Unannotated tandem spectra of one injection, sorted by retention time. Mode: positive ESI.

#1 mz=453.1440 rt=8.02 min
|| mz || rel. int. ||
|| 112.1133 || 2 ||
|| 123.0795 || 3 ||
|| 135.0860 || 4 ||
|| 214.1387 || 3 ||
|| 281.1508 || 3 ||
|| 307.2823 || 3 ||
|| 371.2830 || 2 ||
|| 376.2560 || 2 ||
|| 393.2156 || 2 ||
|| 393.2455 || 2 ||
|| 393.2677 || 2 ||
|| 399.2284 || 2 ||
|| 412.2572 || 100 ||
|| 413.1896 || 3 ||
|| 413.2585 || 25 ||
|| 435.2096 || 3 ||
|| 435.2289 || 3 ||

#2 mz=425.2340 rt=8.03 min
|| mz || rel. int. ||
|| 157.0734 || 63 ||
|| 161.1477 || 51 ||
|| 210.1147 || 56 ||
|| 213.0389 || 68 ||
|| 225.1660 || 47 ||
|| 227.0937 || 68 ||
|| 238.1501 || 50 ||
|| 251.0898 || 49 ||
|| 297.1133 || 51 ||
|| 312.3080 || 60 ||
|| 362.2993 || 51 ||
|| 365.2752 || 69 ||
|| 384.2094 || 64 ||
|| 385.1491 || 77 ||
|| 385.2004 || 79 ||
|| 385.2372 || 68 ||
|| 389.2329 || 100 ||
|| 407.2698 || 85 ||

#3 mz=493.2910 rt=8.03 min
|| mz || rel. int. ||
|| 149.0265 || 4 ||
|| 177.0707 || 5 ||
|| 184.1366 || 4 ||
|| 189.0617 || 7 ||
|| 209.1042 || 4 ||
|| 224.1806 || 9 ||
|| 247.0961 || 13 ||
|| 249.1439 || 5 ||
|| 265.1037 || 10 ||
|| 279.1588 || 5 ||
|| 287.1077 || 6 ||
|| 411.2363 || 7 ||
|| 435.2807 || 7 ||
|| 453.2134 || 7 ||
|| 461.7733 || 4 ||
|| 475.2487 || 5 ||
|| 476.3262 || 6 ||
|| 493.2878 || 100 ||

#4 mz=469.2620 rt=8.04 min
|| mz || rel. int. ||
|| 135.0793 || 58 ||
|| 149.0350 || 87 ||
|| 149.1330 || 79 ||
|| 209.0794 || 53 ||
|| 256.2065 || 100 ||
|| 312.6860 || 95 ||
|| 319.2473 || 59 ||
|| 338.1710 || 59 ||
|| 355.0899 || 57 ||
|| 380.2720 || 64 ||
|| 389.8848 || 54 ||
|| 406.2390 || 56 ||
|| 424.3328 || 50 ||
|| 425.2907 || 100 ||
|| 428.1987 || 98 ||
|| 429.1349 || 61 ||
|| 429.2085 || 57 ||
|| 452.2219 || 57 ||

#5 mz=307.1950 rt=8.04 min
|| mz || rel. int. ||
|| 93.0692 || 20 ||
|| 95.0840 || 28 ||
|| 105.0719 || 52 ||
|| 107.0909 || 70 ||
|| 121.1009 || 37 ||
|| 123.0820 || 48 ||
|| 149.1001 || 45 ||
|| 161.0948 || 32 ||
|| 165.0984 || 31 ||
|| 190.1615 || 28 ||
|| 213.1357 || 22 ||
|| 217.1640 || 19 ||
|| 242.1351 || 23 ||
|| 247.1333 || 20 ||
|| 249.1790 || 100 ||
|| 249.1866 || 42 ||
|| 251.1562 || 20 ||
|| 266.1646 || 34 ||

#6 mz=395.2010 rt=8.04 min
|| mz || rel. int. ||
|| 93.0768 || 61 ||
|| 100.1141 || 52 ||
|| 109.1039 || 69 ||
|| 126.1341 || 55 ||
|| 147.1235 || 59 ||
|| 186.1372 || 45 ||
|| 223.1045 || 65 ||
|| 224.1042 || 44 ||
|| 232.1718 || 79 ||
|| 255.1678 || 100 ||
|| 281.1673 || 69 ||
|| 307.2539 || 49 ||
|| 333.2884 || 52 ||
|| 337.2320 || 83 ||
|| 354.2136 || 60 ||
|| 359.1987 || 46 ||
|| 377.2341 || 78 ||
|| 377.2647 || 45 ||

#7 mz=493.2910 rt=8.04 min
|| mz || rel. int. ||
|| 149.0252 || 45 ||
|| 165.1224 || 28 ||
|| 189.0546 || 49 ||
|| 207.0590 || 42 ||
|| 247.0972 || 100 ||
|| 247.1079 || 31 ||
|| 265.1080 || 72 ||
|| 321.2112 || 38 ||
|| 405.2974 || 67 ||
|| 431.2691 || 32 ||
|| 431.3067 || 42 ||
|| 431.3206 || 52 ||
|| 433.2533 || 29 ||
|| 435.2732 || 44 ||
|| 453.1847 || 32 ||
|| 475.2739 || 83 ||
|| 475.2947 || 37 ||
|| 476.3080 || 29 ||

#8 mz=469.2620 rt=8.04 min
|| mz || rel. int. ||
|| 89.0606 || 76 ||
|| 113.0620 || 39 ||
|| 121.1031 || 58 ||
|| 205.1261 || 46 ||
|| 221.1453 || 39 ||
|| 247.1377 || 50 ||
|| 247.1512 || 43 ||
|| 289.1991 || 40 ||
|| 334.1913 || 64 ||
|| 341.1642 || 43 ||
|| 342.1810 || 56 ||
|| 382.1499 || 40 ||
|| 425.2992 || 100 ||
|| 428.2269 || 49 ||
|| 429.2082 || 44 ||
|| 429.2287 || 59 ||
|| 451.2533 || 59 ||
|| 452.3101 || 54 ||

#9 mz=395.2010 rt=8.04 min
|| mz || rel. int. ||
|| 95.0684 || 25 ||
|| 127.0816 || 22 ||
|| 133.0680 || 22 ||
|| 133.0989 || 38 ||
|| 205.1561 || 30 ||
|| 213.1334 || 23 ||
|| 223.0976 || 35 ||
|| 224.1113 || 30 ||
|| 307.2562 || 45 ||
|| 307.2669 || 29 ||
|| 333.2722 || 34 ||
|| 337.1978 || 27 ||
|| 337.2307 || 30 ||
|| 355.1045 || 32 ||
|| 355.1386 || 23 ||
|| 355.1920 || 41 ||
|| 377.2691 || 100 ||
|| 378.2148 || 28 ||

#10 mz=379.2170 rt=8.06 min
|| mz || rel. int. ||
|| 93.0716 || 16 ||
|| 161.0999 || 19 ||
|| 165.0857 || 16 ||
|| 208.1304 || 21 ||
|| 263.1677 || 17 ||
|| 317.2458 || 100 ||
|| 318.2554 || 20 ||
|| 320.2110 || 17 ||
|| 321.2016 || 53 ||
|| 321.2200 || 19 ||
|| 338.2108 || 20 ||
|| 338.2305 || 71 ||
|| 339.2180 || 29 ||
|| 339.2346 || 36 ||
|| 361.2344 || 30 ||
|| 361.2593 || 20 ||
|| 362.2762 || 16 ||
|| 379.2173 || 45 ||

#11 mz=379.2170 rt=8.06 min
|| mz || rel. int. ||
|| 143.0857 || 19 ||
|| 147.1238 || 17 ||
|| 149.1344 || 16 ||
|| 161.1027 || 19 ||
|| 180.1210 || 15 ||
|| 208.1214 || 16 ||
|| 249.1587 || 18 ||
|| 253.2338 || 18 ||
|| 298.2181 || 16 ||
|| 317.2467 || 100 ||
|| 318.2445 || 20 ||
|| 319.2085 || 16 ||
|| 321.2063 || 65 ||
|| 322.2172 || 28 ||
|| 338.2334 || 32 ||
|| 339.2279 || 61 ||
|| 361.2003 || 19 ||
|| 379.2164 || 86 ||

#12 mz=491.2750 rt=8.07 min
|| mz || rel. int. ||
|| 155.1095 || 31 ||
|| 169.1223 || 30 ||
|| 221.1470 || 73 ||
|| 224.1448 || 27 ||
|| 249.1072 || 34 ||
|| 343.1919 || 27 ||
|| 393.1463 || 27 ||
|| 419.2043 || 43 ||
|| 429.2917 || 36 ||
|| 431.2395 || 46 ||
|| 431.2975 || 42 ||
|| 433.2571 || 43 ||
|| 451.2499 || 28 ||
|| 456.2557 || 38 ||
|| 473.3024 || 100 ||

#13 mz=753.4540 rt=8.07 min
|| mz || rel. int. ||
|| 112.1084 || 1 ||
|| 139.0735 || 1 ||
|| 154.0912 || 1 ||
|| 178.0909 || 1 ||
|| 205.1474 || 1 ||
|| 207.0770 || 1 ||
|| 378.1157 || 1 ||
|| 382.1610 || 1 ||
|| 497.2358 || 1 ||
|| 519.2161 || 1 ||
|| 581.3159 || 1 ||
|| 597.3055 || 1 ||
|| 601.5920 || 1 ||
|| 610.3359 || 1 ||
|| 686.5234 || 1 ||
|| 713.2399 || 1 ||
|| 720.8839 || 1 ||
|| 753.4628 || 100 ||

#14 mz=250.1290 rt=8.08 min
|| mz || rel. int. ||
|| 69.0734 || 3 ||
|| 91.0562 || 3 ||
|| 95.0864 || 4 ||
|| 118.0793 || 3 ||
|| 119.0857 || 5 ||
|| 122.0986 || 4 ||
|| 179.0806 || 3 ||
|| 184.1023 || 3 ||
|| 207.1278 || 3 ||
|| 208.1106 || 38 ||
|| 208.1230 || 11 ||
|| 209.1129 || 5 ||
|| 219.1149 || 3 ||
|| 220.1111 || 11 ||
|| 221.1199 || 100 ||
|| 222.1244 || 15 ||
|| 234.1327 || 10 ||
|| 235.1367 || 16 ||

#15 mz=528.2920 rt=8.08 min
|| mz || rel. int. ||
|| 113.0673 || 55 ||
|| 191.1090 || 45 ||
|| 192.1444 || 40 ||
|| 215.0912 || 33 ||
|| 237.1139 || 42 ||
|| 285.1859 || 35 ||
|| 293.1740 || 45 ||
|| 295.1630 || 37 ||
|| 309.1842 || 43 ||
|| 325.1812 || 49 ||
|| 363.1859 || 59 ||
|| 394.1419 || 46 ||
|| 412.9146 || 51 ||
|| 423.6752 || 43 ||
|| 449.8103 || 100 ||
|| 471.2424 || 39 ||
|| 511.2412 || 33 ||
|| 511.3600 || 41 ||

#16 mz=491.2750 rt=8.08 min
|| mz || rel. int. ||
|| 135.0854 || 44 ||
|| 207.0676 || 23 ||
|| 263.1250 || 30 ||
|| 264.1942 || 21 ||
|| 373.2083 || 22 ||
|| 403.2811 || 51 ||
|| 432.2455 || 36 ||
|| 433.2180 || 73 ||
|| 433.2603 || 100 ||
|| 434.2717 || 31 ||
|| 445.2582 || 22 ||
|| 474.2882 || 47 ||

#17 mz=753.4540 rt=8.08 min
|| mz || rel. int. ||
|| 157.0966 || 1 ||
|| 159.0524 || 1 ||
|| 313.2312 || 1 ||
|| 353.2042 || 2 ||
|| 353.2162 || 1 ||
|| 383.2577 || 1 ||
|| 389.2357 || 2 ||
|| 402.2636 || 1 ||
|| 423.2170 || 2 ||
|| 423.2425 || 1 ||
|| 485.3223 || 1 ||
|| 544.2590 || 1 ||
|| 573.3497 || 1 ||
|| 625.2437 || 1 ||
|| 690.9929 || 1 ||
|| 704.9467 || 1 ||
|| 747.7318 || 1 ||
|| 753.4616 || 100 ||

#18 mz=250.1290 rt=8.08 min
|| mz || rel. int. ||
|| 95.0479 || 4 ||
|| 106.0708 || 5 ||
|| 109.1064 || 7 ||
|| 121.0970 || 4 ||
|| 123.0801 || 4 ||
|| 124.9949 || 5 ||
|| 192.0945 || 3 ||
|| 208.1141 || 42 ||
|| 209.1202 || 11 ||
|| 209.1340 || 4 ||
|| 220.1096 || 8 ||
|| 221.1203 || 100 ||
|| 222.1246 || 8 ||
|| 234.1378 || 4 ||
|| 235.1360 || 24 ||
|| 235.1513 || 10 ||
|| 236.1310 || 12 ||
|| 236.1438 || 5 ||

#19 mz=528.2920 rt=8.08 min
|| mz || rel. int. ||
|| 100.1144 || 70 ||
|| 123.0811 || 59 ||
|| 135.0794 || 66 ||
|| 138.0933 || 72 ||
|| 151.0862 || 83 ||
|| 207.0669 || 74 ||
|| 232.1395 || 80 ||
|| 254.1246 || 79 ||
|| 261.1545 || 68 ||
|| 261.1895 || 79 ||
|| 337.2793 || 60 ||
|| 398.7574 || 84 ||
|| 400.1926 || 68 ||
|| 411.2097 || 72 ||
|| 434.2895 || 95 ||
|| 467.2857 || 100 ||
|| 510.1418 || 75 ||
|| 511.2853 || 95 ||

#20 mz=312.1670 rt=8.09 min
|| mz || rel. int. ||
|| 107.0507 || 12 ||
|| 122.0607 || 2 ||
|| 123.0682 || 7 ||
|| 123.0755 || 3 ||
|| 136.0753 || 10 ||
|| 145.0693 || 4 ||
|| 147.0809 || 10 ||
|| 171.0785 || 3 ||
|| 185.0984 || 15 ||
|| 202.1206 || 3 ||
|| 215.0932 || 2 ||
|| 215.1033 || 2 ||
|| 230.1182 || 100 ||
|| 231.1224 || 11 ||

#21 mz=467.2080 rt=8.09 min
|| mz || rel. int. ||
|| 91.0635 || 2 ||
|| 121.0411 || 36 ||
|| 122.0452 || 3 ||
|| 135.0803 || 2 ||
|| 137.0936 || 2 ||
|| 139.0525 || 5 ||
|| 158.1007 || 3 ||
|| 159.0581 || 3 ||
|| 285.2202 || 3 ||
|| 311.1844 || 4 ||
|| 383.2511 || 3 ||
|| 431.2030 || 3 ||
|| 431.2132 || 7 ||
|| 449.2222 || 100 ||
|| 449.2779 || 4 ||
|| 450.2031 || 3 ||
|| 450.2199 || 10 ||
|| 450.2378 || 9 ||

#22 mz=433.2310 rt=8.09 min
|| mz || rel. int. ||
|| 235.1267 || 33 ||
|| 237.1121 || 23 ||
|| 247.1703 || 24 ||
|| 279.1680 || 26 ||
|| 287.1984 || 29 ||
|| 339.1970 || 29 ||
|| 345.2419 || 27 ||
|| 345.2520 || 22 ||
|| 347.2602 || 23 ||
|| 351.1844 || 44 ||
|| 371.2520 || 41 ||
|| 375.2134 || 42 ||
|| 376.2248 || 26 ||
|| 390.2650 || 23 ||
|| 393.2939 || 39 ||
|| 414.8001 || 31 ||
|| 415.2549 || 100 ||
|| 415.2750 || 50 ||

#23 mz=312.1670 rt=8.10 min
|| mz || rel. int. ||
|| 107.0493 || 14 ||
|| 122.0634 || 3 ||
|| 123.0633 || 2 ||
|| 123.0699 || 9 ||
|| 136.0756 || 10 ||
|| 136.0848 || 3 ||
|| 147.0836 || 16 ||
|| 148.0857 || 2 ||
|| 171.0802 || 3 ||
|| 185.0957 || 10 ||
|| 185.1091 || 3 ||
|| 195.0842 || 3 ||
|| 197.0842 || 2 ||
|| 202.1301 || 2 ||
|| 213.0949 || 6 ||
|| 215.0960 || 3 ||
|| 230.1185 || 100 ||
|| 231.1243 || 11 ||

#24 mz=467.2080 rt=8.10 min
|| mz || rel. int. ||
|| 85.0629 || 5 ||
|| 121.0401 || 51 ||
|| 121.0678 || 4 ||
|| 133.1045 || 3 ||
|| 137.0945 || 5 ||
|| 149.1426 || 3 ||
|| 159.0627 || 8 ||
|| 181.0845 || 4 ||
|| 183.0583 || 4 ||
|| 229.2035 || 5 ||
|| 257.1942 || 4 ||
|| 387.1675 || 5 ||
|| 409.2251 || 3 ||
|| 409.3112 || 4 ||
|| 427.2122 || 6 ||
|| 449.2206 || 100 ||
|| 450.2203 || 19 ||
|| 450.2383 || 7 ||

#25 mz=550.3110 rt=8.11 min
|| mz || rel. int. ||
|| 109.0733 || 73 ||
|| 149.1013 || 45 ||
|| 191.0747 || 49 ||
|| 205.1780 || 48 ||
|| 219.1874 || 50 ||
|| 355.2236 || 52 ||
|| 381.1223 || 41 ||
|| 381.2753 || 50 ||
|| 409.2252 || 45 ||
|| 447.2398 || 85 ||
|| 467.2638 || 46 ||
|| 478.2614 || 64 ||
|| 488.3916 || 47 ||
|| 491.3076 || 44 ||
|| 511.8181 || 100 ||
|| 531.2576 || 49 ||
|| 533.3198 || 41 ||
|| 542.3047 || 89 ||

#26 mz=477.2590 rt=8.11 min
|| mz || rel. int. ||
|| 112.0801 || 40 ||
|| 143.1084 || 27 ||
|| 169.1275 || 34 ||
|| 237.1235 || 51 ||
|| 238.1611 || 39 ||
|| 279.1391 || 29 ||
|| 389.2646 || 68 ||
|| 395.2778 || 46 ||
|| 396.2204 || 35 ||
|| 415.2841 || 100 ||
|| 415.3210 || 38 ||
|| 417.2697 || 38 ||
|| 418.2244 || 28 ||
|| 419.2336 || 56 ||
|| 419.2517 || 39 ||
|| 431.2919 || 30 ||
|| 449.2723 || 28 ||
|| 459.3154 || 30 ||

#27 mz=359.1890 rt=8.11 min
|| mz || rel. int. ||
|| 81.0781 || 21 ||
|| 97.0646 || 27 ||
|| 127.1171 || 17 ||
|| 129.0169 || 20 ||
|| 138.9986 || 20 ||
|| 163.0718 || 18 ||
|| 175.1132 || 19 ||
|| 178.1365 || 23 ||
|| 180.0883 || 21 ||
|| 233.1019 || 21 ||
|| 247.0686 || 26 ||
|| 278.2132 || 18 ||
|| 301.1828 || 39 ||
|| 318.1882 || 19 ||
|| 318.2473 || 18 ||
|| 319.1941 || 21 ||
|| 341.2203 || 32 ||
|| 359.1845 || 100 ||

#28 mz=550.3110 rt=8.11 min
|| mz || rel. int. ||
|| 133.1081 || 35 ||
|| 153.0911 || 41 ||
|| 207.0682 || 57 ||
|| 208.0283 || 54 ||
|| 215.1044 || 42 ||
|| 292.2024 || 47 ||
|| 295.1939 || 100 ||
|| 323.1859 || 33 ||
|| 347.1908 || 44 ||
|| 372.1207 || 37 ||
|| 381.1347 || 41 ||
|| 450.1900 || 34 ||
|| 487.2755 || 47 ||
|| 493.3019 || 29 ||
|| 498.7677 || 32 ||
|| 504.1472 || 41 ||
|| 532.3170 || 33 ||
|| 533.2774 || 32 ||

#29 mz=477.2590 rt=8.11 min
|| mz || rel. int. ||
|| 112.1143 || 50 ||
|| 354.1835 || 41 ||
|| 364.2157 || 55 ||
|| 367.2426 || 52 ||
|| 415.2847 || 88 ||
|| 417.2103 || 81 ||
|| 417.2456 || 64 ||
|| 419.2381 || 56 ||
|| 419.2820 || 85 ||
|| 433.2916 || 52 ||
|| 436.2119 || 46 ||
|| 437.2485 || 42 ||
|| 455.2567 || 47 ||
|| 459.2447 || 65 ||
|| 459.2692 || 100 ||
|| 459.2951 || 59 ||
|| 460.2588 || 53 ||
|| 460.2937 || 40 ||

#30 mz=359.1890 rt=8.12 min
|| mz || rel. int. ||
|| 91.0530 || 39 ||
|| 105.0722 || 37 ||
|| 119.0828 || 41 ||
|| 125.0583 || 35 ||
|| 133.1080 || 44 ||
|| 162.0692 || 55 ||
|| 203.1532 || 39 ||
|| 215.1425 || 36 ||
|| 224.0704 || 48 ||
|| 225.1607 || 41 ||
|| 234.1234 || 48 ||
|| 271.1414 || 42 ||
|| 277.1666 || 59 ||
|| 318.2542 || 45 ||
|| 319.1968 || 36 ||
|| 332.2249 || 36 ||
|| 341.2162 || 100 ||
|| 352.2661 || 48 ||

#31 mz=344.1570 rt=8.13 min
|| mz || rel. int. ||
|| 69.0776 || 4 ||
|| 79.0523 || 5 ||
|| 95.0491 || 9 ||
|| 97.0640 || 75 ||
|| 97.0715 || 12 ||
|| 98.0647 || 4 ||
|| 107.0452 || 3 ||
|| 107.0501 || 3 ||
|| 123.0826 || 3 ||
|| 125.0602 || 100 ||
|| 126.0640 || 5 ||
|| 135.0814 || 5 ||
|| 138.0577 || 4 ||
|| 189.1355 || 3 ||
|| 257.0481 || 4 ||
|| 301.0739 || 3 ||
|| 303.1508 || 7 ||
|| 317.1671 || 3 ||

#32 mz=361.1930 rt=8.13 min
|| mz || rel. int. ||
|| 69.0676 || 3 ||
|| 95.0474 || 5 ||
|| 95.0540 || 2 ||
|| 97.0659 || 18 ||
|| 125.0601 || 100 ||
|| 126.0628 || 6 ||
|| 134.1122 || 2 ||
|| 181.1779 || 2 ||
|| 303.2001 || 3 ||
|| 321.2090 || 3 ||
|| 361.1951 || 13 ||

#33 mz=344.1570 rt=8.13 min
|| mz || rel. int. ||
|| 77.0367 || 4 ||
|| 79.0546 || 10 ||
|| 91.0578 || 4 ||
|| 95.0508 || 6 ||
|| 97.0667 || 73 ||
|| 125.0600 || 100 ||
|| 135.0782 || 9 ||
|| 135.0851 || 4 ||
|| 147.0794 || 3 ||
|| 152.0782 || 4 ||
|| 161.1314 || 3 ||
|| 184.1190 || 3 ||
|| 191.1043 || 3 ||
|| 205.0957 || 3 ||
|| 279.2458 || 3 ||
|| 303.1535 || 3 ||
|| 303.1665 || 5 ||
|| 303.1934 || 3 ||

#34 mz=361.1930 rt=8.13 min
|| mz || rel. int. ||
|| 95.0491 || 7 ||
|| 97.0649 || 34 ||
|| 109.0711 || 11 ||
|| 125.0599 || 100 ||
|| 126.0673 || 6 ||
|| 133.0669 || 5 ||
|| 179.1149 || 4 ||
|| 217.1031 || 3 ||
|| 219.1385 || 3 ||
|| 263.1574 || 3 ||
|| 279.1842 || 12 ||
|| 280.1799 || 5 ||
|| 303.1939 || 15 ||
|| 304.1788 || 4 ||
|| 317.2146 || 6 ||
|| 321.1682 || 3 ||
|| 321.2007 || 5 ||
|| 343.1677 || 10 ||

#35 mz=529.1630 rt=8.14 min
|| mz || rel. int. ||
|| 112.1121 || 13 ||
|| 149.0265 || 20 ||
|| 181.0498 || 100 ||
|| 181.0600 || 18 ||
|| 280.2147 || 15 ||
|| 284.2245 || 13 ||
|| 286.1972 || 18 ||
|| 343.1368 || 15 ||
|| 345.1520 || 27 ||
|| 430.3188 || 15 ||
|| 447.2441 || 14 ||
|| 448.1856 || 19 ||
|| 489.1926 || 13 ||
|| 494.2424 || 13 ||
|| 511.1735 || 53 ||
|| 511.2481 || 16 ||
|| 511.3604 || 15 ||
|| 512.3303 || 20 ||

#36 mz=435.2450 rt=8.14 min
|| mz || rel. int. ||
|| 109.1025 || 28 ||
|| 135.0809 || 34 ||
|| 177.0950 || 52 ||
|| 334.2624 || 29 ||
|| 334.3029 || 30 ||
|| 353.1974 || 100 ||
|| 353.2178 || 43 ||
|| 373.2717 || 73 ||
|| 375.2146 || 29 ||
|| 377.2112 || 29 ||
|| 377.2268 || 51 ||
|| 377.2516 || 64 ||
|| 389.2645 || 62 ||
|| 417.2514 || 63 ||
|| 417.2729 || 30 ||
|| 417.2935 || 55 ||
|| 418.2624 || 36 ||
|| 418.2796 || 38 ||

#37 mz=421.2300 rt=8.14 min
|| mz || rel. int. ||
|| 89.0613 || 35 ||
|| 123.1166 || 36 ||
|| 133.1044 || 28 ||
|| 163.1111 || 28 ||
|| 214.0459 || 32 ||
|| 235.1320 || 39 ||
|| 263.1575 || 42 ||
|| 277.1816 || 50 ||
|| 335.1927 || 82 ||
|| 336.1141 || 29 ||
|| 359.2486 || 49 ||
|| 359.3213 || 42 ||
|| 363.1793 || 28 ||
|| 363.2144 || 58 ||
|| 363.2483 || 89 ||
|| 403.2426 || 54 ||
|| 403.2886 || 100 ||
|| 404.2602 || 33 ||

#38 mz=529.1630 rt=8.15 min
|| mz || rel. int. ||
|| 135.0771 || 36 ||
|| 135.0837 || 35 ||
|| 171.1045 || 44 ||
|| 181.0480 || 87 ||
|| 181.0589 || 100 ||
|| 293.2771 || 35 ||
|| 308.1326 || 48 ||
|| 392.2322 || 36 ||
|| 415.2639 || 52 ||
|| 444.1227 || 32 ||
|| 465.2588 || 59 ||
|| 468.1841 || 34 ||
|| 488.2157 || 32 ||
|| 511.1790 || 93 ||
|| 511.2856 || 36 ||
|| 511.3521 || 40 ||
|| 511.8206 || 31 ||
|| 512.1899 || 52 ||

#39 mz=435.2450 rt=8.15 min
|| mz || rel. int. ||
|| 105.0739 || 23 ||
|| 159.1171 || 29 ||
|| 322.2797 || 22 ||
|| 324.1640 || 20 ||
|| 347.2596 || 39 ||
|| 348.2628 || 22 ||
|| 351.2250 || 22 ||
|| 353.1967 || 100 ||
|| 353.2259 || 29 ||
|| 375.2485 || 39 ||
|| 377.2428 || 44 ||
|| 378.2339 || 25 ||
|| 379.2030 || 27 ||
|| 389.2439 || 21 ||
|| 395.1771 || 42 ||
|| 417.2538 || 48 ||
|| 418.2491 || 37 ||
|| 418.2662 || 33 ||

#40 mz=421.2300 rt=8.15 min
|| mz || rel. int. ||
|| 137.1001 || 16 ||
|| 194.1215 || 16 ||
|| 208.9839 || 20 ||
|| 235.1447 || 14 ||
|| 240.2065 || 16 ||
|| 245.0878 || 20 ||
|| 265.0401 || 24 ||
|| 333.2448 || 38 ||
|| 335.1960 || 100 ||
|| 359.2574 || 16 ||
|| 361.2318 || 15 ||
|| 363.2431 || 19 ||
|| 364.2216 || 13 ||
|| 365.0891 || 14 ||
|| 381.1813 || 17 ||
|| 403.2469 || 25 ||
|| 403.2778 || 20 ||
|| 404.2845 || 19 ||

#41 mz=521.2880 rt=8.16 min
|| mz || rel. int. ||
|| 81.0663 || 64 ||
|| 99.0517 || 66 ||
|| 125.0606 || 50 ||
|| 135.1236 || 53 ||
|| 137.1002 || 90 ||
|| 275.1147 || 48 ||
|| 277.1389 || 53 ||
|| 279.1581 || 48 ||
|| 281.1231 || 66 ||
|| 294.1945 || 60 ||
|| 448.3643 || 100 ||
|| 463.2307 || 59 ||
|| 463.3223 || 69 ||
|| 493.2647 || 53 ||
|| 503.2695 || 60 ||
|| 503.2933 || 84 ||
|| 504.3482 || 53 ||
|| 512.3548 || 52 ||

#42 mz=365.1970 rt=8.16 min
|| mz || rel. int. ||
|| 105.0781 || 44 ||
|| 107.0890 || 59 ||
|| 123.0905 || 36 ||
|| 132.0084 || 40 ||
|| 133.0762 || 36 ||
|| 133.0999 || 100 ||
|| 151.0782 || 50 ||
|| 208.9780 || 46 ||
|| 222.1392 || 47 ||
|| 266.1486 || 57 ||
|| 279.1790 || 63 ||
|| 297.2414 || 43 ||
|| 305.2041 || 50 ||
|| 319.1094 || 52 ||
|| 319.2237 || 48 ||
|| 325.1942 || 90 ||
|| 347.2241 || 81 ||
|| 365.1936 || 58 ||

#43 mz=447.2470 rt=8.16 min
|| mz || rel. int. ||
|| 135.0837 || 25 ||
|| 237.1161 || 18 ||
|| 359.2557 || 44 ||
|| 360.2658 || 28 ||
|| 372.2621 || 29 ||
|| 385.2644 || 17 ||
|| 385.2906 || 22 ||
|| 387.2015 || 20 ||
|| 387.2206 || 23 ||
|| 389.2337 || 49 ||
|| 390.2289 || 19 ||
|| 407.2053 || 19 ||
|| 407.2444 || 31 ||
|| 429.2634 || 100 ||
|| 430.2254 || 19 ||
|| 430.2662 || 27 ||
|| 430.3013 || 36 ||
|| 430.3661 || 23 ||

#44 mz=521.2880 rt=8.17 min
|| mz || rel. int. ||
|| 112.1116 || 61 ||
|| 165.1363 || 34 ||
|| 234.1122 || 31 ||
|| 266.0793 || 29 ||
|| 277.1743 || 29 ||
|| 308.2371 || 60 ||
|| 328.1661 || 30 ||
|| 428.2167 || 34 ||
|| 433.2847 || 71 ||
|| 461.2937 || 61 ||
|| 478.3251 || 46 ||
|| 480.3118 || 36 ||
|| 480.3492 || 52 ||
|| 485.3198 || 54 ||
|| 499.2835 || 36 ||
|| 503.2951 || 100 ||
|| 504.3299 || 70 ||
|| 504.8139 || 37 ||

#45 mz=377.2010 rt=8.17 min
|| mz || rel. int. ||
|| 105.0760 || 26 ||
|| 123.0789 || 27 ||
|| 133.1063 || 27 ||
|| 225.0954 || 36 ||
|| 225.1062 || 35 ||
|| 265.0634 || 26 ||
|| 279.1529 || 37 ||
|| 289.2193 || 80 ||
|| 290.2287 || 30 ||
|| 290.3012 || 38 ||
|| 295.1581 || 43 ||
|| 319.1897 || 81 ||
|| 319.2115 || 36 ||
|| 337.2359 || 35 ||
|| 359.2166 || 100 ||
|| 359.2648 || 49 ||
|| 360.2213 || 31 ||
|| 377.1970 || 55 ||

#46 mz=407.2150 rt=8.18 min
|| mz || rel. int. ||
|| 107.0854 || 19 ||
|| 113.1001 || 18 ||
|| 123.0785 || 23 ||
|| 139.0833 || 16 ||
|| 213.1106 || 17 ||
|| 221.1219 || 19 ||
|| 251.1280 || 18 ||
|| 278.1924 || 18 ||
|| 297.1977 || 17 ||
|| 345.2390 || 22 ||
|| 345.2581 || 17 ||
|| 347.2222 || 32 ||
|| 389.2620 || 61 ||
|| 389.2748 || 20 ||
|| 390.2325 || 19 ||
|| 390.2652 || 20 ||
|| 390.3103 || 100 ||
|| 407.2126 || 51 ||

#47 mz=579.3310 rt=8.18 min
|| mz || rel. int. ||
|| 112.1106 || 84 ||
|| 112.1157 || 100 ||
|| 135.1240 || 42 ||
|| 149.0217 || 51 ||
|| 191.1517 || 50 ||
|| 195.1049 || 62 ||
|| 197.0462 || 49 ||
|| 293.1378 || 43 ||
|| 339.2712 || 65 ||
|| 359.7401 || 42 ||
|| 361.6873 || 56 ||
|| 367.1702 || 43 ||
|| 391.2343 || 44 ||
|| 423.7599 || 52 ||
|| 459.8010 || 53 ||
|| 521.2658 || 48 ||
|| 540.2836 || 69 ||
|| 561.3312 || 42 ||

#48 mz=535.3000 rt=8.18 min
|| mz || rel. int. ||
|| 133.1016 || 40 ||
|| 209.0981 || 37 ||
|| 267.1714 || 31 ||
|| 347.1880 || 34 ||
|| 385.8077 || 41 ||
|| 395.1657 || 37 ||
|| 440.1890 || 33 ||
|| 447.3109 || 100 ||
|| 448.3106 || 45 ||
|| 457.3227 || 33 ||
|| 475.3192 || 40 ||
|| 477.2174 || 55 ||
|| 488.1767 || 35 ||
|| 489.3022 || 37 ||
|| 492.3525 || 41 ||
|| 506.8649 || 64 ||
|| 517.3297 || 46 ||
|| 518.2277 || 52 ||

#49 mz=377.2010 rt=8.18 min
|| mz || rel. int. ||
|| 160.9907 || 26 ||
|| 169.1027 || 24 ||
|| 177.1425 || 26 ||
|| 209.1308 || 27 ||
|| 219.1267 || 23 ||
|| 251.1290 || 23 ||
|| 289.2162 || 48 ||
|| 295.1071 || 27 ||
|| 295.1720 || 22 ||
|| 319.1839 || 40 ||
|| 319.1971 || 56 ||
|| 331.2253 || 23 ||
|| 337.2233 || 30 ||
|| 342.2026 || 24 ||
|| 359.1419 || 25 ||
|| 359.2189 || 100 ||
|| 359.2644 || 41 ||
|| 377.1973 || 63 ||

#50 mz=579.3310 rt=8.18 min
|| mz || rel. int. ||
|| 97.0702 || 60 ||
|| 121.0692 || 37 ||
|| 133.0903 || 76 ||
|| 185.1426 || 37 ||
|| 207.0590 || 53 ||
|| 305.1883 || 31 ||
|| 351.1888 || 36 ||
|| 352.1635 || 72 ||
|| 353.2287 || 36 ||
|| 431.1190 || 36 ||
|| 453.2951 || 53 ||
|| 465.4616 || 56 ||
|| 479.2109 || 36 ||
|| 491.3108 || 30 ||
|| 498.3403 || 34 ||
|| 561.3233 || 100 ||
|| 562.2579 || 42 ||
|| 562.3682 || 46 ||

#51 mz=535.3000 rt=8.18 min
|| mz || rel. int. ||
|| 87.0474 || 5 ||
|| 112.1179 || 5 ||
|| 119.0848 || 5 ||
|| 151.1114 || 4 ||
|| 227.0958 || 7 ||
|| 289.1709 || 6 ||
|| 308.1974 || 5 ||
|| 354.2099 || 5 ||
|| 359.2141 || 5 ||
|| 361.2065 || 11 ||
|| 392.1977 || 5 ||
|| 417.8813 || 6 ||
|| 425.9541 || 5 ||
|| 437.2369 || 5 ||
|| 465.1825 || 5 ||
|| 474.2926 || 6 ||
|| 475.2319 || 8 ||
|| 535.2920 || 100 ||

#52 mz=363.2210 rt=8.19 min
|| mz || rel. int. ||
|| 105.0359 || 7 ||
|| 111.0471 || 14 ||
|| 159.1172 || 8 ||
|| 161.1356 || 13 ||
|| 175.1121 || 9 ||
|| 181.0795 || 7 ||
|| 201.1746 || 8 ||
|| 213.1708 || 10 ||
|| 236.1656 || 7 ||
|| 243.2083 || 7 ||
|| 249.0915 || 7 ||
|| 281.2114 || 13 ||
|| 300.1868 || 9 ||
|| 319.2246 || 15 ||
|| 338.0384 || 8 ||
|| 345.2065 || 12 ||
|| 345.2335 || 10 ||
|| 363.2196 || 100 ||

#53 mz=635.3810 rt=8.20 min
|| mz || rel. int. ||
|| 117.0717 || 38 ||
|| 123.0866 || 51 ||
|| 183.1363 || 39 ||
|| 207.0675 || 72 ||
|| 272.1270 || 59 ||
|| 292.2863 || 73 ||
|| 322.7363 || 94 ||
|| 323.1742 || 61 ||
|| 341.1873 || 53 ||
|| 399.2704 || 39 ||
|| 411.7096 || 47 ||
|| 461.9493 || 100 ||
|| 533.1334 || 61 ||
|| 575.2063 || 42 ||
|| 576.3287 || 42 ||
|| 583.3112 || 79 ||
|| 600.3110 || 85 ||
|| 626.7240 || 39 ||

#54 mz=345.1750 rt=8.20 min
|| mz || rel. int. ||
|| 92.0538 || 90 ||
|| 105.0697 || 56 ||
|| 111.1280 || 51 ||
|| 124.0735 || 50 ||
|| 135.1178 || 100 ||
|| 136.1216 || 65 ||
|| 204.9797 || 43 ||
|| 209.1189 || 83 ||
|| 218.1061 || 42 ||
|| 249.0938 || 42 ||
|| 264.1576 || 65 ||
|| 281.1115 || 45 ||
|| 287.1568 || 60 ||
|| 305.1319 || 42 ||
|| 327.1603 || 74 ||
|| 327.2046 || 71 ||
|| 328.2322 || 43 ||
|| 328.3035 || 92 ||

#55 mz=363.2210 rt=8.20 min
|| mz || rel. int. ||
|| 133.0990 || 9 ||
|| 159.1180 || 7 ||
|| 180.1838 || 12 ||
|| 193.1594 || 6 ||
|| 203.1082 || 7 ||
|| 207.0982 || 6 ||
|| 235.1573 || 7 ||
|| 235.1691 || 9 ||
|| 249.1867 || 13 ||
|| 267.0428 || 6 ||
|| 270.0180 || 7 ||
|| 278.1383 || 8 ||
|| 281.1785 || 7 ||
|| 281.2085 || 12 ||
|| 303.2137 || 8 ||
|| 305.2162 || 9 ||
|| 345.2415 || 25 ||
|| 363.2176 || 100 ||

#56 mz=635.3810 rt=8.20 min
|| mz || rel. int. ||
|| 143.1099 || 34 ||
|| 172.1086 || 32 ||
|| 207.0641 || 100 ||
|| 207.0754 || 33 ||
|| 302.6859 || 32 ||
|| 345.2131 || 41 ||
|| 393.2188 || 42 ||
|| 405.3252 || 44 ||
|| 410.2284 || 32 ||
|| 421.2358 || 40 ||
|| 421.2717 || 37 ||
|| 549.2338 || 33 ||
|| 553.3214 || 32 ||
|| 593.3624 || 32 ||
|| 617.3291 || 90 ||
|| 617.3561 || 43 ||
|| 617.4896 || 51 ||
|| 618.4169 || 35 ||

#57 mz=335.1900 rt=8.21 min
|| mz || rel. int. ||
|| 93.0673 || 46 ||
|| 95.0864 || 56 ||
|| 109.1041 || 41 ||
|| 112.1156 || 69 ||
|| 123.0821 || 100 ||
|| 123.0878 || 42 ||
|| 135.1236 || 43 ||
|| 173.1405 || 41 ||
|| 177.1307 || 36 ||
|| 193.0903 || 52 ||
|| 203.1566 || 44 ||
|| 208.1404 || 53 ||
|| 253.1430 || 43 ||
|| 254.1170 || 37 ||
|| 277.1387 || 38 ||
|| 277.1733 || 62 ||
|| 289.2157 || 36 ||
|| 317.2066 || 46 ||

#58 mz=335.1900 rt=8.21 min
|| mz || rel. int. ||
|| 79.0549 || 65 ||
|| 107.0844 || 85 ||
|| 109.0651 || 100 ||
|| 121.1052 || 90 ||
|| 177.1254 || 54 ||
|| 191.1511 || 45 ||
|| 203.1406 || 40 ||
|| 221.0348 || 60 ||
|| 221.0464 || 41 ||
|| 224.1266 || 40 ||
|| 250.1423 || 43 ||
|| 254.0896 || 42 ||
|| 254.1575 || 57 ||
|| 255.2135 || 41 ||
|| 279.0980 || 39 ||
|| 317.2020 || 62 ||
|| 317.2400 || 53 ||
|| 335.1915 || 84 ||

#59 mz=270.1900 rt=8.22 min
|| mz || rel. int. ||
|| 95.0939 || 17 ||
|| 145.1015 || 39 ||
|| 168.0972 || 15 ||
|| 171.1120 || 23 ||
|| 172.1220 || 29 ||
|| 184.1104 || 15 ||
|| 185.1163 || 75 ||
|| 185.1278 || 64 ||
|| 186.1357 || 26 ||
|| 193.1620 || 15 ||
|| 198.1286 || 45 ||
|| 199.1377 || 100 ||
|| 201.0965 || 32 ||
|| 213.1280 || 20 ||
|| 226.1749 || 19 ||
|| 229.1663 || 15 ||
|| 241.1229 || 27 ||
|| 243.1750 || 75 ||

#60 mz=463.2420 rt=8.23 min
|| mz || rel. int. ||
|| 123.0839 || 33 ||
|| 133.1063 || 42 ||
|| 151.0727 || 36 ||
|| 207.0624 || 25 ||
|| 239.1558 || 25 ||
|| 275.2051 || 44 ||
|| 328.1978 || 28 ||
|| 335.1835 || 34 ||
|| 375.2602 || 75 ||
|| 375.2958 || 42 ||
|| 381.1902 || 25 ||
|| 401.2668 || 49 ||
|| 402.2780 || 25 ||
|| 403.2663 || 26 ||
|| 405.2523 || 30 ||
|| 445.2497 || 45 ||
|| 445.2692 || 100 ||
|| 445.2979 || 43 ||

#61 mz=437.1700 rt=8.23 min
|| mz || rel. int. ||
|| 107.0915 || 37 ||
|| 159.1268 || 42 ||
|| 163.1107 || 39 ||
|| 195.1098 || 35 ||
|| 293.2083 || 46 ||
|| 303.1212 || 100 ||
|| 349.2770 || 63 ||
|| 355.1287 || 45 ||
|| 355.2177 || 39 ||
|| 367.1699 || 37 ||
|| 375.2749 || 47 ||
|| 377.2312 || 43 ||
|| 379.2548 || 37 ||
|| 379.2916 || 37 ||
|| 381.6848 || 38 ||
|| 383.1751 || 43 ||
|| 409.1914 || 43 ||
|| 419.2819 || 77 ||

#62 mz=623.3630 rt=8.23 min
|| mz || rel. int. ||
|| 113.1199 || 4 ||
|| 232.0665 || 4 ||
|| 241.1252 || 4 ||
|| 255.1657 || 4 ||
|| 262.1808 || 8 ||
|| 310.1862 || 3 ||
|| 310.1992 || 6 ||
|| 335.2177 || 4 ||
|| 384.2260 || 3 ||
|| 385.2488 || 8 ||
|| 431.3045 || 4 ||
|| 435.1888 || 4 ||
|| 453.2761 || 4 ||
|| 456.1757 || 4 ||
|| 458.2015 || 3 ||
|| 466.3107 || 3 ||
|| 492.1998 || 4 ||
|| 623.3712 || 100 ||

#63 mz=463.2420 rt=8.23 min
|| mz || rel. int. ||
|| 235.1314 || 43 ||
|| 351.1906 || 26 ||
|| 360.1089 || 39 ||
|| 364.1386 || 34 ||
|| 375.2461 || 27 ||
|| 375.2604 || 64 ||
|| 375.2928 || 29 ||
|| 394.2722 || 33 ||
|| 401.2711 || 49 ||
|| 401.3108 || 53 ||
|| 403.2063 || 28 ||
|| 403.2512 || 40 ||
|| 405.2493 || 28 ||
|| 417.2603 || 55 ||
|| 422.2276 || 32 ||
|| 445.2541 || 60 ||
|| 445.2912 || 100 ||
|| 446.2580 || 40 ||

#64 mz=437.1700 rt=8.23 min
|| mz || rel. int. ||
|| 100.1129 || 47 ||
|| 135.1197 || 100 ||
|| 139.0329 || 62 ||
|| 159.1216 || 49 ||
|| 249.1482 || 60 ||
|| 303.1234 || 87 ||
|| 331.2773 || 51 ||
|| 339.1449 || 49 ||
|| 349.1758 || 55 ||
|| 349.2841 || 61 ||
|| 367.1837 || 56 ||
|| 377.2552 || 63 ||
|| 378.2356 || 48 ||
|| 396.2184 || 65 ||
|| 397.1967 || 60 ||
|| 397.2136 || 46 ||
|| 419.2019 || 46 ||
|| 419.2790 || 68 ||

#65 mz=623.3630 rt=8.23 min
|| mz || rel. int. ||
|| 175.0910 || 2 ||
|| 184.0606 || 2 ||
|| 192.1080 || 3 ||
|| 207.0610 || 4 ||
|| 207.1161 || 2 ||
|| 210.1493 || 2 ||
|| 216.0743 || 2 ||
|| 279.2200 || 2 ||
|| 379.2190 || 4 ||
|| 425.1891 || 2 ||
|| 453.1113 || 2 ||
|| 460.3182 || 2 ||
|| 469.2154 || 2 ||
|| 536.1945 || 2 ||
|| 562.1259 || 4 ||
|| 562.4196 || 2 ||
|| 614.2884 || 3 ||
|| 623.3707 || 100 ||

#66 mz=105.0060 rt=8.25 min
|| mz || rel. int. ||
|| 50.0186 || 7 ||
|| 51.0229 || 12 ||
|| 77.0383 || 100 ||
|| 77.0446 || 25 ||
|| 78.0413 || 3 ||
|| 78.0476 || 4 ||

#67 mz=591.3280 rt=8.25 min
|| mz || rel. int. ||
|| 175.1119 || 5 ||
|| 222.0825 || 5 ||
|| 297.2604 || 6 ||
|| 331.2277 || 6 ||
|| 393.3117 || 6 ||
|| 408.1562 || 8 ||
|| 421.2271 || 5 ||
|| 475.2362 || 7 ||
|| 500.2661 || 5 ||
|| 521.7247 || 6 ||
|| 531.2827 || 7 ||
|| 532.3980 || 6 ||
|| 570.3682 || 5 ||
|| 573.3126 || 6 ||
|| 573.3611 || 7 ||
|| 574.3517 || 6 ||
|| 587.3571 || 6 ||
|| 591.3242 || 100 ||

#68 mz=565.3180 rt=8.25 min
|| mz || rel. int. ||
|| 115.0840 || 6 ||
|| 123.0808 || 5 ||
|| 191.1335 || 4 ||
|| 207.1520 || 7 ||
|| 333.1976 || 8 ||
|| 335.1092 || 5 ||
|| 375.2306 || 11 ||
|| 389.2133 || 7 ||
|| 411.8902 || 6 ||
|| 452.2823 || 6 ||
|| 463.3439 || 7 ||
|| 479.2529 || 5 ||
|| 481.2739 || 6 ||
|| 507.2809 || 5 ||
|| 525.2222 || 7 ||
|| 528.9587 || 5 ||
|| 547.3290 || 5 ||
|| 565.3145 || 100 ||

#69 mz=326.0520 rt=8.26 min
|| mz || rel. int. ||
|| 77.0371 || 7 ||
|| 77.0435 || 6 ||
|| 105.0345 || 98 ||
|| 121.1001 || 4 ||
|| 138.1267 || 3 ||
|| 145.0142 || 11 ||
|| 149.0303 || 3 ||
|| 149.0602 || 100 ||
|| 150.0729 || 3 ||
|| 163.1477 || 4 ||
|| 180.1692 || 3 ||
|| 180.1769 || 6 ||
|| 189.0483 || 5 ||
|| 208.1701 || 17 ||
|| 233.0701 || 4 ||
|| 267.0555 || 4 ||
|| 268.0564 || 4 ||
|| 280.2653 || 4 ||

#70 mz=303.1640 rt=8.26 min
|| mz || rel. int. ||
|| 91.0559 || 64 ||
|| 98.0644 || 15 ||
|| 105.0433 || 17 ||
|| 105.0689 || 20 ||
|| 106.0770 || 21 ||
|| 107.0834 || 17 ||
|| 107.0894 || 23 ||
|| 116.0603 || 20 ||
|| 121.1018 || 45 ||
|| 121.1106 || 21 ||
|| 123.1176 || 28 ||
|| 137.1020 || 15 ||
|| 155.0911 || 20 ||
|| 163.1300 || 29 ||
|| 194.0954 || 17 ||
|| 195.0778 || 19 ||
|| 212.2374 || 100 ||
|| 286.1673 || 25 ||

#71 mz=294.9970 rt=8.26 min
|| mz || rel. int. ||
|| 67.0540 || 41 ||
|| 91.0540 || 38 ||
|| 93.0715 || 43 ||
|| 95.0877 || 69 ||
|| 105.0706 || 25 ||
|| 109.1019 || 31 ||
|| 116.9988 || 100 ||
|| 121.1003 || 34 ||
|| 121.1085 || 33 ||
|| 145.1048 || 29 ||
|| 160.9877 || 93 ||
|| 160.9981 || 66 ||
|| 161.9959 || 54 ||
|| 165.0921 || 27 ||
|| 211.1506 || 25 ||
|| 213.1186 || 37 ||
|| 225.1637 || 29 ||
|| 238.1630 || 28 ||

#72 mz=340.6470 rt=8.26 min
|| mz || rel. int. ||
|| 77.0369 || 22 ||
|| 105.0345 || 100 ||
|| 109.1040 || 16 ||
|| 132.9705 || 14 ||
|| 132.9771 || 28 ||
|| 149.0604 || 47 ||
|| 155.1400 || 17 ||
|| 155.1520 || 13 ||
|| 160.9927 || 27 ||
|| 161.0310 || 20 ||
|| 164.9845 || 13 ||
|| 176.9695 || 14 ||
|| 177.0063 || 19 ||
|| 194.1524 || 13 ||
|| 220.9934 || 32 ||
|| 222.0567 || 15 ||
|| 248.7319 || 17 ||
|| 258.2354 || 14 ||

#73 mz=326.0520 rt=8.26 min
|| mz || rel. int. ||
|| 77.0382 || 9 ||
|| 98.0972 || 5 ||
|| 100.1139 || 19 ||
|| 105.0334 || 100 ||
|| 105.0418 || 16 ||
|| 107.0870 || 5 ||
|| 121.1009 || 10 ||
|| 124.1117 || 9 ||
|| 145.0164 || 12 ||
|| 149.0603 || 74 ||
|| 149.0688 || 21 ||
|| 180.1754 || 76 ||
|| 181.1782 || 9 ||
|| 189.0392 || 10 ||
|| 190.0439 || 6 ||
|| 208.1706 || 46 ||
|| 209.1727 || 9 ||
|| 296.2376 || 5 ||

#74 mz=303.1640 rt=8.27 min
|| mz || rel. int. ||
|| 91.0506 || 36 ||
|| 91.0554 || 100 ||
|| 97.0640 || 23 ||
|| 105.0315 || 26 ||
|| 115.0541 || 23 ||
|| 133.0972 || 27 ||
|| 147.1167 || 27 ||
|| 159.0147 || 25 ||
|| 159.1211 || 58 ||
|| 160.9996 || 24 ||
|| 162.0007 || 29 ||
|| 174.1256 || 23 ||
|| 177.1469 || 23 ||
|| 188.1454 || 23 ||
|| 212.2314 || 22 ||
|| 212.2395 || 40 ||
|| 212.2531 || 78 ||
|| 217.0955 || 22 ||

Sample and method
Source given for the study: cover crops
Preparation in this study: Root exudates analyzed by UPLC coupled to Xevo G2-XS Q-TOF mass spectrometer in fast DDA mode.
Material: root exudate
Data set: CoverCrop RootExudates LCMS/MS DDA
Repository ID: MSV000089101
